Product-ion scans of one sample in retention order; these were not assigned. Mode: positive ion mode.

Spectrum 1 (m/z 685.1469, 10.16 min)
Peak m/z,Height (%)
685.1511,100.0
683.4589,92.8
81.0329,82.9
101.0954,74.0
273.1917,54.7
247.8337,51.4
117.0911,50.8
621.4136,44.8
244.1690,41.4
365.1347,39.2
157.1243,37.6
175.1346,36.5
267.1835,36.5
87.0444,35.9
331.2326,34.8
667.7969,34.8
203.1280,33.7
583.3720,33.7

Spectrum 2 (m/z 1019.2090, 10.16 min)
Peak m/z,Height (%)
1019.2051,100.0
1017.7058,56.3
1015.6995,23.5
1017.2327,22.9
1016.7222,22.2
1016.2156,20.9
1015.2124,14.3
990.1908,11.0
989.6722,10.6
995.6818,8.2
990.6841,7.2
175.1321,6.0
365.1415,6.0
273.1949,5.9
188.9983,5.6
792.0592,5.6
795.5754,5.3
668.4578,5.1

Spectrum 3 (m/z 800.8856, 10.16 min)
Peak m/z,Height (%)
800.8923,100.0
337.1057,98.3
203.1293,88.3
797.5573,85.8
244.1670,63.3
258.1635,57.5
429.3018,54.2
799.2407,50.8
799.2159,46.7
229.1393,44.2
345.2131,43.3
798.6190,41.7
677.7709,40.8
331.2033,38.3
164.9177,37.5
87.0431,36.7
366.1545,36.7
787.2059,36.7

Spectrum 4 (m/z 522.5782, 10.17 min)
Peak m/z,Height (%)
142.9380,100.0
520.5950,44.3
319.0088,31.9
308.9020,30.9
337.0996,30.9
460.9990,30.9
520.5112,30.9
117.0978,29.9
508.7756,27.8
298.3540,26.8
162.9969,24.7
187.1534,24.7
385.2471,24.7
415.0225,23.7
503.3057,23.7
519.0377,23.7
458.9988,22.7
204.0333,21.6

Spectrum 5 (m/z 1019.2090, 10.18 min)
Peak m/z,Height (%)
1019.2111,100.0
1017.6984,39.6
1016.7285,18.7
1017.2265,11.0
1015.2153,10.2
1015.7146,8.1
1016.2185,7.3
989.6858,5.4
447.2979,5.3
621.4219,4.3
969.6829,3.8
990.1736,3.7
786.8979,3.6
853.5729,3.6
854.5891,3.5
337.1179,3.2
186.1321,3.0
389.2570,2.9

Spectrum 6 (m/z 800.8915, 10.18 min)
Peak m/z,Height (%)
799.2379,100.0
87.0442,80.9
800.8865,71.7
798.8946,57.0
411.2899,30.4
765.5032,28.3
787.1917,28.3
255.1642,25.5
772.0234,25.0
789.6427,25.0
365.1441,24.5
667.7927,23.4
345.2315,22.8
88.0446,21.2
797.5522,21.2
797.8872,20.6
387.2630,20.1
787.2839,19.6

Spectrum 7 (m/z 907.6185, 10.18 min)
Peak m/z,Height (%)
907.6179,100.0
905.1280,48.9
905.6412,39.9
903.6323,30.8
903.1214,29.3
904.1169,13.9
904.6360,13.2
885.1362,12.3
337.1049,11.9
764.7551,10.4
884.6245,10.1
904.2644,9.9
115.0750,9.3
904.8426,9.0
903.9058,8.8
169.0565,8.6
235.1618,8.6
316.1949,8.6

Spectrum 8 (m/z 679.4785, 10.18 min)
Peak m/z,Height (%)
365.1371,100.0
337.1063,51.3
366.1418,29.3
677.4086,18.2
338.1094,14.6
677.1185,7.2
676.7855,5.6
676.4501,5.0
677.7926,3.8
117.0940,3.5

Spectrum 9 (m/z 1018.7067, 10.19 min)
Peak m/z,Height (%)
1018.7015,100.0
1016.7335,21.9
1015.7143,20.2
1015.2095,16.8
1016.2282,13.4
117.0893,7.4
87.0449,6.0
1016.3792,5.8
1016.1602,4.9
853.5865,4.7
990.6958,3.9
995.1732,3.8
1017.1859,3.6
213.1087,3.4
996.1730,3.4
258.1765,3.2
990.2035,3.0
988.6700,2.8

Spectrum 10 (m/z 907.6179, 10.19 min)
Peak m/z,Height (%)
907.6160,100.0
905.1478,51.7
905.6396,45.8
903.1171,24.5
885.1141,20.5
904.1055,16.3
903.6530,14.9
885.6386,14.6
904.6690,14.6
880.9643,12.3
903.2121,11.1
823.5320,10.6
869.9323,10.4
765.4920,10.1
903.6066,9.7
860.9120,8.7
904.7838,8.7
905.3259,8.7

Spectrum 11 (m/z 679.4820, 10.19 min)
Peak m/z,Height (%)
365.1372,100.0
337.1061,43.6
366.1408,18.8
338.1063,17.2
677.4105,15.7
117.0910,4.5
676.7877,4.5
677.1191,3.9
447.2886,3.7
663.4581,3.6
337.0622,3.3

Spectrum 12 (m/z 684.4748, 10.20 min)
Peak m/z,Height (%)
117.0913,100.0
81.0305,54.8
273.1941,52.3
367.1436,46.6
563.3792,42.4
215.1461,42.0
680.4631,41.3
447.2990,40.9
302.7131,39.5
305.8745,39.1
366.1360,39.1
247.8297,35.6
525.3393,35.2
438.2844,30.6
175.1351,29.5
467.3056,29.5
99.0800,29.2
380.2450,29.2

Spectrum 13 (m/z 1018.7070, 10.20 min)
Peak m/z,Height (%)
1018.7035,100.0
1016.2255,24.2
1015.2056,16.1
1015.7171,13.4
1016.7302,13.2
87.0429,8.1
1014.7723,4.4
186.1252,3.6
679.4612,2.8
1017.0281,2.6
99.0742,2.4
175.1341,2.4
117.0924,2.4
661.4295,2.1
995.1782,2.1
1014.3691,2.1
215.1458,2.1
994.6932,2.1

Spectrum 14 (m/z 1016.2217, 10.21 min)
Peak m/z,Height (%)
1016.2260,100.0
87.0440,41.1
117.0921,28.4
1012.6948,27.2
911.5937,26.7
994.6996,25.9
1013.7501,25.9
563.3747,25.5
175.1286,24.3
912.6525,24.3
1013.0825,21.4
447.2915,19.8
996.1668,19.3
679.4782,18.9
854.5993,18.9
894.6310,18.5
796.5377,17.7
621.4177,16.9

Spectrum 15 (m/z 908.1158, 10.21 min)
Peak m/z,Height (%)
908.1213,100.0
905.6538,22.0
906.1494,19.0
905.1339,10.4
885.6206,7.5
337.1060,7.2
99.0820,6.6
884.6276,6.5
337.1282,5.8
342.9264,5.8
904.1740,5.8
885.1194,5.7
241.2329,5.4
295.1881,5.4
903.6242,5.4
354.2410,5.2
906.0548,5.1
904.6576,4.9

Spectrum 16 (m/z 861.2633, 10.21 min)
Peak m/z,Height (%)
858.5773,100.0
859.2625,82.7
859.6219,66.1
841.9105,63.5
858.8807,41.7
853.5865,41.0
858.9463,40.4
803.5576,38.5
117.0906,37.2
858.0820,35.3
802.5397,32.1
351.2358,31.4
339.1104,30.8
550.9855,30.8
842.2416,29.5
845.9154,29.5
525.8654,28.8
859.0667,28.8

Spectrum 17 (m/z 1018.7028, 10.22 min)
Peak m/z,Height (%)
1018.6999,100.0
1016.2233,23.4
1016.7255,20.6
1015.7112,19.1
1015.2034,13.3
994.6768,4.6
87.0434,3.2
337.0966,2.8
117.0897,2.5
389.2549,2.4
313.2017,2.2
175.1316,2.2
1014.2453,2.2
203.1251,2.1
995.1714,1.9
1016.3989,1.9
563.3820,1.9
795.5503,1.7

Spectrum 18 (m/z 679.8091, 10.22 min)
Peak m/z,Height (%)
365.1357,100.0
337.1049,51.0
366.1389,23.4
677.4105,16.1
338.1051,6.5
117.0913,6.3
677.1213,6.3
367.1393,4.6
676.7908,3.4

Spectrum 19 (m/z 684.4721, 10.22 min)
Peak m/z,Height (%)
117.0911,100.0
267.1772,82.1
621.4249,68.8
684.4686,66.7
679.4605,63.3
87.0434,56.2
81.0300,53.4
175.1341,42.6
447.2969,42.0
233.1761,41.0
467.3138,39.2
505.3366,36.1
496.8314,35.8
563.3802,35.2
331.2134,34.9
186.1236,34.6
367.1403,34.0
389.2527,33.3

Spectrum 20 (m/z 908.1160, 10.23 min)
Peak m/z,Height (%)
908.1188,100.0
905.6338,26.9
906.1387,22.1
905.1265,19.3
904.1362,12.8
884.6241,11.4
903.6246,9.8
885.1254,9.3
905.2805,9.0
863.5853,8.1
905.5474,7.1
330.2264,6.8
99.0848,6.2
387.2279,5.6
864.5820,5.5
662.3790,5.0
264.1830,4.9
905.7029,4.6

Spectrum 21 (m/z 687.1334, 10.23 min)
Peak m/z,Height (%)
687.1355,100.0
685.4321,22.4
685.4891,6.3
685.1454,4.9
175.1329,4.5
117.0904,4.3
244.1634,4.0
305.8732,3.9
684.7965,3.8
247.8297,3.8
81.0300,3.6
684.4711,3.5
679.4593,3.5
87.0434,3.0
325.2177,3.0
233.1751,2.9
267.1774,2.9
505.3329,2.7

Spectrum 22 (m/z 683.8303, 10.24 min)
Peak m/z,Height (%)
366.1352,100.0
365.1349,77.3
117.0883,52.9
267.1761,43.3
305.8717,43.1
81.0301,42.3
337.1036,42.3
679.4600,42.0
563.3759,38.9
680.4575,36.7
175.1299,33.6
389.2487,32.0
438.2875,31.8
409.2721,31.0
467.3054,30.2
338.1136,29.7
215.1423,28.5
313.1966,28.5

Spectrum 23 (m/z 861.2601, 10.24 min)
Peak m/z,Height (%)
861.2598,100.0
859.2647,19.9
554.3663,15.7
858.5798,13.8
859.5924,13.5
857.5714,10.4
802.8635,9.5
858.0825,8.6
87.0445,8.5
858.9205,8.5
244.1746,8.0
525.3477,7.1
467.3326,6.9
447.2952,6.3
621.4232,6.2
853.6144,6.2
81.0296,6.1
803.2169,6.1

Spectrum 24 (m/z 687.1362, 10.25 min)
Peak m/z,Height (%)
687.1364,100.0
685.4352,35.1
685.1451,8.1
684.7995,5.8
117.0924,5.2
87.0444,3.7
409.2704,3.4
267.1803,3.4
325.2234,3.3
244.1687,3.2
99.0803,3.1
679.4653,3.0
81.0311,2.8
447.2883,2.8
233.1706,2.7
684.4682,2.7
175.1336,2.5
621.4172,2.4

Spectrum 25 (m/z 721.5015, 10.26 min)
Peak m/z,Height (%)
685.4373,100.0
675.4930,31.2
719.4918,22.6
663.4554,21.7
721.5002,18.4
676.4996,16.7
719.9902,13.2
419.2536,13.1
664.4574,12.1
495.2684,11.8
439.2066,9.6
607.3937,9.1
686.4261,8.1
496.2664,6.9
87.0429,5.6
293.1705,5.4
551.3320,5.4
552.3279,5.2

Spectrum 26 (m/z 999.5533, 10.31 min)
Peak m/z,Height (%)
337.1061,100.0
338.1103,20.7
685.4373,15.6
686.4413,6.6

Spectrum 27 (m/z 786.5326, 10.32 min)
Peak m/z,Height (%)
124.0874,100.0
123.0936,23.5
786.5436,18.4
125.0881,12.8
125.0718,10.9
783.8713,8.8
783.5336,7.6
763.0161,7.1
784.5425,6.0
784.2285,4.9
783.4785,4.2
784.0510,3.9
783.1845,3.6
663.4492,3.1
127.0839,3.1

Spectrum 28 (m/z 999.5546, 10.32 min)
Peak m/z,Height (%)
337.1062,100.0
338.1089,19.6
685.4366,15.3
686.4432,4.8
339.1117,4.0

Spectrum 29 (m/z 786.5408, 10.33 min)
Peak m/z,Height (%)
124.0876,100.0
786.5423,22.4
123.0906,14.6
783.8800,12.7
783.5461,12.4
125.0730,11.6
784.5458,10.9
87.0431,9.2
783.1822,8.8
782.8608,5.9
784.2081,5.8
125.0917,5.2
784.0500,5.1
687.1421,4.0
123.9827,3.7
784.8882,3.5
689.4780,3.2
783.2377,3.0

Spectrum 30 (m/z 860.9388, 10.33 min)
Peak m/z,Height (%)
860.9338,100.0
859.2814,19.2
196.1686,14.2
117.0901,12.6
525.3646,11.5
233.1825,10.8
857.6683,10.3
853.5902,9.5
554.3737,8.7
738.5296,7.9
583.4008,7.2
858.2859,7.1
858.8992,6.9
447.2859,6.7
99.0819,6.4
737.5036,6.4
679.4626,6.3
857.2485,6.3

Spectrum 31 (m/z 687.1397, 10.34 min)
Peak m/z,Height (%)
685.4372,100.0
687.1392,66.9

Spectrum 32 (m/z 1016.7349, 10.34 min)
Peak m/z,Height (%)
1016.7401,100.0
1015.2007,43.9
87.0437,32.0
994.6837,26.3
795.5488,23.4
737.4990,22.6
853.5807,20.4
679.4664,20.1
175.1339,17.5
995.6925,17.1
911.6303,16.1
969.6777,15.4
621.4299,15.3
505.3363,15.0
261.1706,14.7
796.5483,14.3
1014.2548,13.0
447.2966,12.7

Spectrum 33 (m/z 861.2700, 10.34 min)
Peak m/z,Height (%)
861.2674,100.0
859.6173,16.9
858.9291,13.8
859.2786,12.3
858.6196,8.5
447.2911,8.1
857.7053,7.9
81.0305,7.4
857.5905,7.2
857.9488,7.1
409.2697,7.0
612.4175,6.2
802.8882,6.1
859.0692,5.5
117.0907,5.4
858.2282,5.2
445.2307,5.1
803.2076,5.1

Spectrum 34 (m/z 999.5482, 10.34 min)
Peak m/z,Height (%)
337.1057,100.0
338.1091,17.9
685.4391,16.6
686.4412,7.7
339.1091,5.2

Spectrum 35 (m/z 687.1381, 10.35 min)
Peak m/z,Height (%)
685.4365,100.0
687.1393,95.8
685.1516,5.7

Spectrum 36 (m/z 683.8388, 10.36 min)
Peak m/z,Height (%)
663.4529,100.0
495.2655,99.3
117.0921,97.7
679.4666,96.5
496.3316,75.4
563.3809,72.1
621.4153,68.7
366.1413,67.9
439.2101,67.9
247.8311,67.0
505.3373,63.9
664.4594,63.9
409.2680,58.4
186.1246,56.3
438.2868,55.2
447.2931,53.4
607.3931,51.6
551.3323,50.8

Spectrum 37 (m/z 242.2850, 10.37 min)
Peak m/z,Height (%)
242.2833,100.0
85.1028,6.8
179.9848,4.5
114.1393,4.0
197.9940,3.0
238.8778,2.1

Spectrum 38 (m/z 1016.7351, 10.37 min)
Peak m/z,Height (%)
1016.7325,100.0
621.4147,32.9
911.6299,27.3
795.5476,25.0
1015.2045,25.0
87.0443,20.8
969.6749,18.6
505.3346,18.1
679.4524,16.7
563.3756,16.3
737.4993,15.7
447.2930,15.4
853.5891,14.6
622.4271,14.4
680.4669,14.4
738.5111,14.1
796.5352,10.5
175.1323,10.2

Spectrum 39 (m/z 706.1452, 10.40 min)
Peak m/z,Height (%)
365.1378,100.0
706.1520,49.2
366.1394,23.9
686.8049,11.4
687.4646,9.1
687.1420,8.9
704.1526,8.4
704.4955,7.9
87.0437,7.4
337.1084,5.5
367.1403,5.2
703.4905,4.5
703.8132,3.7
325.2226,3.4
687.8115,3.4
117.0919,3.3
366.0519,3.2
466.3060,3.0

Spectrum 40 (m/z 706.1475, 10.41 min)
Peak m/z,Height (%)
365.1359,100.0
706.1470,85.2
366.1374,29.3
704.4825,20.7
704.1541,14.9
687.1427,13.9
703.8163,13.4
687.4741,10.6
686.8068,8.6
367.1408,7.0
226.9530,5.6
702.4838,5.1
87.0446,4.8
233.1720,4.6
244.1679,4.4
258.1471,4.4
703.5085,4.2
337.1055,4.1

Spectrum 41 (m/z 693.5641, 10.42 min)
Peak m/z,Height (%)
693.5637,100.0
691.4584,55.6
690.4644,37.5
87.0431,23.6
690.9742,13.2
342.7585,11.9
186.1243,11.3
691.8030,11.0
101.0732,10.6
437.2860,10.6
491.3418,10.2
690.7834,10.2
337.2280,9.9
467.3100,9.5
397.2720,9.1
244.1823,8.8
279.1870,8.8
641.9382,8.8

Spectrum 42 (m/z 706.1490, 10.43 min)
Peak m/z,Height (%)
706.1483,100.0
365.1380,82.7
366.1421,24.5
686.8066,15.5
704.4747,14.5
704.1514,13.6
81.0317,12.0
703.8262,10.4
687.1409,9.8
699.4761,5.9
87.0441,5.9
325.2190,5.4
703.5344,5.4
420.2553,4.8
687.8000,4.8
229.1492,4.1
679.4548,4.0
702.5070,3.8

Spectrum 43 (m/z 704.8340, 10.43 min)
Peak m/z,Height (%)
365.1372,100.0
366.1400,26.2
81.0316,12.6
186.1254,11.8
117.0897,9.5
686.8026,8.9
687.1366,7.5
419.2638,7.3
702.4782,7.3
87.0426,6.8
367.1412,6.3
687.8033,6.0
701.6209,6.0
487.3163,5.4
679.5024,5.4
701.4471,5.4
247.1502,5.3
409.2739,5.1

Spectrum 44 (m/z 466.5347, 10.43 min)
Peak m/z,Height (%)
466.5359,100.0
80.9474,1.4
460.8896,1.2
270.3118,1.1
422.1142,1.1
180.9968,1.0
384.9746,1.0
104.9931,0.9
133.0889,0.8
235.1189,0.8
338.1182,0.8
87.0449,0.8
283.2629,0.8
195.1218,0.7
263.1171,0.7
239.1459,0.7
325.0685,0.7
388.4591,0.7

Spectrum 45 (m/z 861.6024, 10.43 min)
Peak m/z,Height (%)
861.5990,100.0
859.6139,17.9
859.9469,17.6
859.2829,13.3
857.6705,10.8
858.9088,7.4
467.3107,7.1
447.2925,6.3
99.0823,6.2
853.5948,5.7
858.5850,5.6
583.3890,5.3
858.6799,5.3
554.3675,5.1
175.1313,5.0
699.4700,4.9
841.5863,4.6
438.2931,4.3

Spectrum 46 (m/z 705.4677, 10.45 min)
Peak m/z,Height (%)
365.1377,100.0
705.4694,81.4
366.1381,12.3
87.0422,9.9
687.8142,7.7
383.2617,6.2
445.2838,5.8
686.7932,5.7
687.1443,5.4
337.1084,5.4
258.1668,5.0
467.3051,4.9
203.1243,4.8
447.2973,4.8
157.1036,4.6
117.0955,4.5
475.2877,4.2
691.0781,4.2

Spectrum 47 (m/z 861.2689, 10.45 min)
Peak m/z,Height (%)
861.2650,100.0
859.6149,19.5
859.2788,18.4
857.6424,5.3
858.6006,5.2
857.6909,4.7
583.3946,4.1
233.1731,4.0
858.6611,3.8
853.5741,3.7
447.2848,3.4
117.0877,3.3
467.3038,3.3
858.2875,3.0
857.5664,2.9
559.5229,2.8
99.0777,2.8
175.1353,2.8

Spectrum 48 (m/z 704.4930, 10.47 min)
Peak m/z,Height (%)
365.1362,100.0
704.4874,32.6
366.1388,26.9
87.0427,19.1
81.0302,13.3
702.4959,12.5
525.3521,10.8
117.0914,10.0
505.3330,9.6
273.1744,8.7
621.4166,8.5
157.1238,8.0
325.2204,7.7
409.7734,7.7
701.6185,7.7
200.1209,7.6
447.2927,7.5
229.1380,7.3

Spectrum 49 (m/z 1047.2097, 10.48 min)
Peak m/z,Height (%)
1047.2063,100.0
1044.2277,20.9
1044.7325,17.7
1045.2438,12.1
87.0427,8.5
1024.1963,5.1
88.0494,4.6
1024.6941,4.6
233.1696,3.7
1044.1312,3.5
795.5450,3.3
1019.1951,3.1
1045.4786,3.1
99.0815,3.0
487.3300,3.0
621.4088,3.0
998.6428,2.7
1045.5939,2.5

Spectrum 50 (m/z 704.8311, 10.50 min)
Peak m/z,Height (%)
365.1353,100.0
704.8279,34.9
87.0435,29.9
366.1385,18.1
233.1744,13.5
200.1217,12.8
99.0798,12.3
273.1873,12.2
679.4621,12.2
117.0905,11.9
286.8608,10.7
621.4222,10.4
699.1665,10.2
701.5093,10.0
186.1254,9.9
247.8335,9.7
447.2939,9.6
409.2662,8.5

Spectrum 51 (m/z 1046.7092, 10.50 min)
Peak m/z,Height (%)
1046.7015,100.0
1044.7343,32.3
1044.2302,20.1
87.0437,14.5
1024.2006,10.6
1023.7133,9.6
1045.1086,8.8
969.6668,5.2
561.3655,5.0
1025.1819,4.6
1024.6960,4.5
1025.0538,4.0
1042.7611,3.7
175.1308,3.5
995.1880,3.5
737.4968,3.3
854.6092,3.3
261.1706,3.2

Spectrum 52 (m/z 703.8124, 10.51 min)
Peak m/z,Height (%)
365.1372,100.0
186.1252,31.4
81.0309,29.3
87.0441,29.3
703.8101,21.0
117.0915,18.5
563.3726,17.7
366.1374,15.1
258.1681,13.4
438.2856,13.3
505.3369,13.3
690.4701,13.2
267.1774,12.5
363.9087,12.3
699.9800,12.3
233.1728,12.2
621.4180,11.7
273.1805,11.4

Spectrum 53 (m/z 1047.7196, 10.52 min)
Peak m/z,Height (%)
1047.7201,100.0
1044.7323,18.6
1045.2361,17.8
1044.2301,12.5
1045.7363,12.2
1024.2124,5.1
1023.6971,3.2
87.0433,3.0
1024.7129,3.0
203.1278,2.6
1045.1412,2.5
215.1476,2.4
1045.0590,2.3
417.2432,2.2
679.4559,2.1
853.6000,2.0
911.6230,1.9
389.2497,1.9

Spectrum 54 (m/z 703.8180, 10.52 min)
Peak m/z,Height (%)
365.1361,100.0
703.8174,41.7
175.1327,27.5
447.2864,24.0
247.8309,23.4
438.2902,20.7
679.4728,20.3
215.1459,19.3
117.0904,18.4
366.1385,18.2
701.4793,17.0
305.8743,16.0
699.1649,16.0
702.1724,15.9
186.1236,15.8
467.3078,15.4
81.0310,14.6
87.0434,14.6

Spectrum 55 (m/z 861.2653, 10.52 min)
Peak m/z,Height (%)
861.2632,100.0
859.6133,24.0
859.2734,16.0
857.6774,8.0
737.4941,5.0
795.5333,4.8
99.0804,4.3
175.1353,4.3
525.3511,4.3
858.5875,4.3
858.6664,4.2
447.3052,4.2
496.3285,4.2
858.2802,3.9
371.2436,3.8
505.3206,3.7
389.2607,3.7
438.7972,3.4

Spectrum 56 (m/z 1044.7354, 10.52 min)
Peak m/z,Height (%)
1044.7339,100.0
87.0439,53.7
1042.7792,24.5
1041.7664,22.3
81.0300,21.4
1024.2106,20.3
1023.6992,20.0
1024.7126,19.8
795.5507,18.7
175.1325,17.4
679.4720,17.4
203.1299,16.5
796.5579,13.6
505.3367,12.0
1042.2693,10.9
621.4288,10.2
1025.2172,9.8
1024.0691,9.3

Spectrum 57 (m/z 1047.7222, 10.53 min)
Peak m/z,Height (%)
1047.7246,100.0
1045.7484,19.6
1045.2328,17.2
1044.7366,16.1
1044.2302,14.5
87.0441,3.5
737.5079,2.6
1024.1975,2.5
1044.0973,2.5
1045.1506,2.5
1044.6508,1.9
1044.9636,1.6
1023.6987,1.6
854.5900,1.5
1018.7133,1.5
1025.1936,1.5
969.6745,1.4
1043.7483,1.4

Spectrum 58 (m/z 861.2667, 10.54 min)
Peak m/z,Height (%)
861.2643,100.0
859.6180,22.8
859.2753,13.4
857.6785,5.1
117.0909,5.1
554.3868,4.8
559.5168,4.5
857.6345,4.5
583.3918,4.3
795.5377,3.5
364.2477,3.0
858.9268,2.9
858.6694,2.8
496.3331,2.7
554.8724,2.6
853.5873,2.6
857.9652,2.6
786.5439,2.5

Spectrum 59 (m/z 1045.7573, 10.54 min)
Peak m/z,Height (%)
1045.7500,100.0
1044.2168,85.2
87.0428,63.2
679.4588,45.6
795.5463,43.1
853.6006,37.1
1023.7064,33.3
1024.6921,33.0
940.6158,26.1
621.4160,25.8
1043.2809,22.3
1041.7467,21.7
1042.7603,20.4
117.0900,19.8
737.4921,19.8
197.1112,18.5
1042.2365,18.5
99.0812,18.2

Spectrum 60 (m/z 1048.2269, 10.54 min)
Peak m/z,Height (%)
1048.2296,100.0
1046.7054,69.1
1045.2417,21.9
1045.7493,20.4
1044.7354,15.6
1046.2593,13.0
1044.2352,12.6
87.0433,5.9
853.5867,3.9
1024.1998,3.6
737.5081,3.2
1024.6926,2.6
911.6476,2.4
795.5452,2.2
1046.4089,2.2
1023.6999,2.2

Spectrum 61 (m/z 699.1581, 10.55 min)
Peak m/z,Height (%)
244.1673,100.0
117.0896,83.8
267.1790,80.8
87.0429,79.9
81.0294,74.0
505.3416,67.5
621.4180,65.8
175.1364,63.2
447.2863,63.2
380.2466,58.5
679.4497,53.8
695.4687,53.8
559.5157,53.4
273.1939,52.1
99.0800,50.0
186.1258,50.0
157.1212,48.7
496.3212,42.7

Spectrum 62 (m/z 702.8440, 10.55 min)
Peak m/z,Height (%)
365.1340,100.0
87.0438,71.8
117.0912,68.9
699.4812,65.0
679.4592,53.3
215.1470,45.1
447.2921,42.8
699.9762,37.2
244.1688,35.1
364.2498,31.6
81.0305,29.2
267.1782,29.0
157.1246,28.3
467.3069,27.1
99.0790,26.7
505.3323,26.6
621.4166,26.4
175.1322,24.8

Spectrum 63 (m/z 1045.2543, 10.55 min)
Peak m/z,Height (%)
1045.2498,100.0
87.0433,51.9
911.6415,39.2
1024.2091,38.6
621.4166,34.5
795.5462,24.1
1023.6953,23.7
429.2782,21.5
679.4600,19.9
117.0910,17.7
399.2349,17.7
737.5206,17.7
1042.2306,17.4
157.1232,16.5
796.5537,16.5
1024.6870,15.8
797.5628,14.9
861.6141,14.9

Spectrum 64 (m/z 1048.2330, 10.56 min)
Peak m/z,Height (%)
1048.2286,100.0
1046.7037,40.4
1045.2461,18.1
1045.7501,14.5
1046.2502,10.6
1044.7296,8.9
1044.2190,6.0
1023.7064,3.1
679.4595,2.4
621.4125,2.4
1024.1942,2.3
87.0431,2.2
795.5427,2.0
1043.7612,1.9
447.2966,1.7
563.3732,1.6
911.6379,1.5
969.6707,1.5

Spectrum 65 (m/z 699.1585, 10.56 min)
Peak m/z,Height (%)
621.4200,100.0
447.2910,94.9
389.2501,85.2
87.0438,79.6
117.0895,72.4
496.3271,63.3
560.5245,61.7
409.2668,59.7
559.5075,59.2
679.4617,58.7
525.3573,52.6
101.0944,50.5
81.0312,49.0
247.8353,48.5
302.2073,47.9
157.1057,46.4
267.1761,46.4
505.3259,46.4

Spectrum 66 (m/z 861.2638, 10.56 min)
Peak m/z,Height (%)
861.2641,100.0
859.2725,16.9
859.6121,16.7
857.6539,6.7
858.5801,5.2
525.3556,4.4
554.8701,4.2
117.0896,4.1
858.3063,4.0
858.6737,4.0
680.4701,3.9
641.9338,3.4
505.3335,3.3
87.0448,3.3
583.8918,3.3
796.5411,3.2
554.3707,3.1
737.5015,3.1

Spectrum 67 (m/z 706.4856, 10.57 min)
Peak m/z,Height (%)
706.4841,100.0
365.1371,17.4
704.8282,7.8
704.4957,7.2
117.0910,4.5
99.0797,3.9
175.1340,3.4
679.4556,3.1
366.1380,3.0
87.0435,3.0
215.1448,2.4
325.2191,2.4
496.3336,2.4
267.1799,2.3
447.2957,2.3
438.2875,2.2
389.2508,2.0
703.8121,2.0

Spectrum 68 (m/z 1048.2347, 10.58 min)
Peak m/z,Height (%)
1048.2280,100.0
1046.7057,27.6
1045.2494,19.2
1045.7509,16.4
1044.2328,6.6
1046.2616,6.5
1044.7220,5.3
795.5483,3.4
117.0926,2.5
87.0439,2.4
81.0302,2.2
969.6683,2.1
622.4154,2.0
796.5439,1.9
313.2014,1.8
853.5983,1.8
371.2397,1.6
1025.2391,1.6

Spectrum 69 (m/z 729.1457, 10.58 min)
Peak m/z,Height (%)
685.4354,100.0
686.4366,54.7
727.4700,36.5
706.4814,35.9
706.1518,28.0
706.8165,17.0
725.5007,13.5
725.8256,9.0
725.5819,7.5
726.5906,7.1
726.5006,6.9
365.1392,6.7
726.1614,6.7
687.4274,6.5
87.0435,6.3
687.4628,6.2
707.1462,6.1
707.8430,6.1

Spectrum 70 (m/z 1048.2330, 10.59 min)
Peak m/z,Height (%)
1048.2340,100.0
1046.7042,22.4
1045.7577,13.3
1045.2421,10.5
1046.2501,5.9
1044.7363,4.2
1044.2228,3.2
737.4991,3.1
621.4094,2.9
87.0430,2.6
117.0910,2.6
1024.7129,2.1
795.5308,2.0
853.5823,1.9
563.3766,1.9
969.6688,1.8
1046.0385,1.7
1024.2133,1.6

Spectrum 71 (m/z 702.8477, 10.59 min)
Peak m/z,Height (%)
365.1341,100.0
447.2920,57.4
286.8594,57.0
409.2665,55.5
699.4761,54.1
389.2547,52.2
679.4542,51.6
467.3095,50.5
175.1352,50.1
273.1860,44.4
505.3341,44.4
438.2951,42.3
87.0428,41.5
117.0894,41.1
244.1675,40.3
699.9776,38.1
563.3759,37.7
81.0314,37.1

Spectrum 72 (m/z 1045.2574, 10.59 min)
Peak m/z,Height (%)
1045.2528,100.0
679.4648,37.2
737.5045,34.1
87.0438,33.9
911.6225,24.0
680.4636,21.8
706.4836,19.4
337.1051,17.4
795.5500,17.2
233.1719,15.2
854.6024,15.2
1043.2794,15.0
175.1299,14.5
912.6239,13.7
563.3685,12.8
642.1420,12.8
1042.7545,12.8
796.5610,11.5

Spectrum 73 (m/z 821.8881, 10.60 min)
Peak m/z,Height (%)
821.8852,100.0
820.2359,36.8
819.5916,23.4
87.0422,21.1
818.5909,20.8
117.0890,18.1
819.2485,13.0
101.0709,12.7
802.5398,12.0
475.2930,11.8
548.7010,11.1
737.7945,10.6
685.4443,10.4
806.2342,9.3
310.1951,9.0
686.4434,8.6
769.5283,8.6
817.5497,8.6

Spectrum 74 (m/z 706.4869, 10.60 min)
Peak m/z,Height (%)
706.4858,100.0
365.1382,11.3
704.8340,7.0
704.5009,6.6
117.0903,4.4
505.3336,3.3
175.1341,2.8
679.4643,2.8
447.2957,2.6
438.2902,2.3
305.8700,2.3
325.2198,2.3
87.0440,2.2
699.4930,2.2
99.0791,2.2
244.1677,2.1
215.1450,2.0
409.2652,2.0

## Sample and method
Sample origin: Homo sapiens
MS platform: maXis
Study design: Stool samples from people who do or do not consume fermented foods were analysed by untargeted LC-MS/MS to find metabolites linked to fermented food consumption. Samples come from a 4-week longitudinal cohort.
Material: feces
Study: Danone fermentation study
